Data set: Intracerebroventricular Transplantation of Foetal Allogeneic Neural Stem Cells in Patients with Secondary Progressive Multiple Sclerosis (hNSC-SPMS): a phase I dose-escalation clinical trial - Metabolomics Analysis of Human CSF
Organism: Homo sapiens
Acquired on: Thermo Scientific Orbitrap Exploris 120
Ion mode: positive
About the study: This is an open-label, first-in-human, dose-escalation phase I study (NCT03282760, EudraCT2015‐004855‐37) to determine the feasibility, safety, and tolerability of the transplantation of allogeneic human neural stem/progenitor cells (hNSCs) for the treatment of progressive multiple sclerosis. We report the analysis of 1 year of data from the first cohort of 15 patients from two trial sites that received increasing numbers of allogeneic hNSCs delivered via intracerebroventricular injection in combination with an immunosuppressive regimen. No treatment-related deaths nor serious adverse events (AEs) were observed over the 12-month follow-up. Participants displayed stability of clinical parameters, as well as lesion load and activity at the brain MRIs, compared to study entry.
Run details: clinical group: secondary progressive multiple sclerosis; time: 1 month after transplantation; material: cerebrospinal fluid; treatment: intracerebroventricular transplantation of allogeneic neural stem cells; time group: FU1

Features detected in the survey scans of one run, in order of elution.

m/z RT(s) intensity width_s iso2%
186.9926 254 8.6e4 13 -
72.9371 254 6.4e4 11 -
178.9750 254 5.4e4 3 -
249.9573 254 5.0e4 3 -
138.4800 254 4.7e4 4 -
201.1121 254 4.7e4 9 -
98.0156 255 2.3e5 3 -
467.1247 255 4.8e4 5 -
112.5197 255 1.6e5 5 -
91.0087 255 5.6e4 10 -
741.1959 255 5.5e4 10 -
102.0916 255 4.6e4 4 -
122.9639 255 5.0e4 5 -
125.9643 255 4.9e4 13 -
119.0294 255 1.5e5 3 -
109.5155 255 6.5e4 6 -
151.0754 255 4.8e4 2 -
98.5023 255 4.7e4 3 -
98.0161 256 1.1e5 2 -
132.9777 256 5.5e4 5 -
78.5001 256 4.9e4 3 -
257.2669 256 4.8e4 35 -
174.9766 256 4.7e4 4 -
115.0167 256 5.7e4 4 -
357.0670 256 5.7e4 8 -
269.2475 256 5.5e4 12 -
211.9406 256 5.2e4 25 -
181.9958 257 7.3e4 3 -
107.0199 257 1.9e5 5 -
431.0682 257 6.3e4 5 -
334.0466 257 6.0e4 2 -
143.9968 257 4.8e4 3 -
156.9906 257 2.6e5 1 -
98.0158 257 8.6e4 4 -
73.0465 257 5.4e4 3 -
170.1176 257 5.0e4 8 -
90.5071 258 5.4e5 5 -
91.0277 258 7.3e4 7 -
113.0295 258 8.0e4 5 -
181.9959 258 7.0e4 6 -
156.9906 259 2.4e5 3 -
113.0711 259 5.5e4 12 -
151.0754 259 5.0e4 4 -
115.9642 259 3.1e5 3 -
171.1014 259 5.0e4 6 -
98.0162 260 1.2e5 4 -
373.1046 260 7.0e4 3 -
110.5123 260 5.8e4 4 -
509.1893 260 5.0e4 4 -
112.5198 260 1.3e5 4 -
78.5001 260 5.0e4 6 -
294.8630 261 5.4e4 4 -
92.5036 261 5.0e4 3 -
107.0199 261 2.1e5 3 -
610.1847 261 5.9e4 35 -
141.0911 261 5.4e4 6 -
224.9886 261 4.9e4 24 -
130.9047 262 6.5e4 3 -
90.5071 262 5.3e5 1 -
123.0405 262 4.7e4 5 -
115.0172 262 6.3e4 1 -
73.0466 262 5.3e4 5 -
535.1706 262 4.7e4 25 -
119.0294 263 1.5e5 8 -
114.0915 263 5.1e4 19 -
315.0931 263 4.6e4 19 -
254.2196 263 5.5e4 34 -
68.9935 264 6.6e5 2 -
90.5072 264 4.0e5 2 -
94.5025 264 4.8e4 7 -
195.1227 264 4.7e4 11 -
267.2319 264 4.6e4 8 -
98.0163 265 1.2e5 3 -
115.9642 265 2.6e5 2 -
156.9906 265 2.0e5 14 -
94.5457 265 4.8e4 8 -
539.1473 265 4.7e4 10 -
68.9935 266 7.6e5 1 -
113.0295 266 7.3e4 13 -
170.1175 266 5.0e4 5 -
224.1281 266 5.0e4 2 -
143.9969 266 4.8e4 30 -
68.9935 267 7.1e5 7 -
115.9642 267 2.7e5 2 -
503.1079 267 5.7e4 33 -
98.0162 268 9.4e4 3 -
73.0465 268 4.8e4 4 -
132.9757 268 5.0e4 6 -
111.0235 268 4.6e4 3 -
71.0291 268 5.1e4 2 -
119.0295 268 1.3e5 5 -
98.0157 268 8.0e4 2 -
373.1048 268 7.4e4 12 -
109.5155 268 5.1e4 16 -
431.0682 269 4.7e4 35 -
282.2509 269 5.1e4 11 -
129.0660 270 4.6e4 15 -
112.5198 270 9.8e4 5 -
243.1592 270 4.7e4 23 -
486.1130 270 5.4e4 8 -
239.1489 270 4.7e4 6 -
90.5071 271 5.0e5 6 -
107.0199 271 2.1e5 25 -
78.5003 271 5.9e4 4 -
195.1227 271 4.6e4 5 -
119.0294 271 1.2e5 3 -
116.9621 271 4.6e4 1 -
90.5071 272 4.0e5 2 -
297.0370 272 4.8e4 4 -
101.0117 272 5.3e4 3 -
241.8839 272 5.0e4 12 -
90.5070 273 3.7e5 2 -
78.9990 273 8.0e4 3 -
156.0422 273 4.9e4 13 -
119.0293 274 1.2e5 2 -
110.5417 274 6.3e4 23 -
71.0291 274 4.6e4 5 -
68.9935 274 5.6e5 6 -
112.5196 274 6.3e4 2 -
138.0550 274 5.3e4 4 -
73.0465 274 5.0e4 23 -
392.0908 274 4.9e4 22 -
74.0601 275 5.6e4 25 -
154.0863 275 4.8e4 21 -
87.5054 275 4.6e4 3 -
90.5071 275 3.8e5 4 -
297.0366 275 4.7e4 3 -
239.1641 276 4.7e4 2 -
539.1472 276 5.2e4 7 -
597.1347 276 4.8e4 6 -
115.9642 276 2.1e5 6 -
112.5198 276 7.9e4 2 -
113.0295 276 7.3e4 5 -
98.0161 277 1.1e5 1 -
115.9642 278 1.6e5 4 -
87.5057 278 6.4e4 3 -
98.0160 278 7.2e4 2 -
171.1015 278 5.1e4 19 -
365.1936 279 5.2e4 28 -
119.0295 279 1.5e5 5 -
111.5302 280 5.4e4 15 -
112.5198 280 5.8e4 4 -
119.0294 280 8.5e4 1 -
68.9935 280 5.2e5 21 -
90.5071 280 3.9e5 4 -
113.0294 281 6.2e4 4 -
98.0161 282 8.3e4 4 -
157.1223 282 4.7e4 13 -
119.0294 282 9.0e4 1 -
87.5058 283 7.7e4 5 -
170.1175 283 4.8e4 8 -
119.0294 283 1.0e5 3 -
173.1172 284 5.1e4 18 -
115.0173 284 4.6e4 4 -
98.0161 284 7.8e4 2 -
143.9590 285 8.0e4 12 -
90.5071 285 3.8e5 5 -
71.0290 286 5.2e4 10 -
88.0232 286 4.6e4 9 -
87.5055 287 6.3e4 4 -
90.5070 287 3.5e5 2 -
119.0295 288 9.1e4 4 -
112.5196 288 4.7e4 2 -
107.0198 288 1.6e5 2 -
78.5003 290 5.0e4 6 -
596.1559 290 4.8e4 11 -
170.4879 290 5.5e4 25 -
87.5055 290 5.4e4 3 -
170.1175 290 4.8e4 6 -
181.9959 290 4.8e4 3 -
112.5197 291 4.6e4 7 -
98.0162 291 7.6e4 4 -
101.0599 292 8.6e4 4 -
73.0648 292 4.7e4 7 -
119.0294 294 9.7e4 2 -
98.0162 294 8.1e4 4 -
119.5174 294 5.0e4 8 -
90.5071 296 3.9e5 9 -
143.9590 296 7.5e4 11 -
143.1067 297 5.0e4 5 -
112.5197 297 4.9e4 4 -
98.0160 297 6.1e4 1 -
159.9649 298 6.2e4 4 -
87.5057 298 5.9e4 5 -
98.0161 298 8.2e4 1 -
101.0599 299 6.7e4 6 -
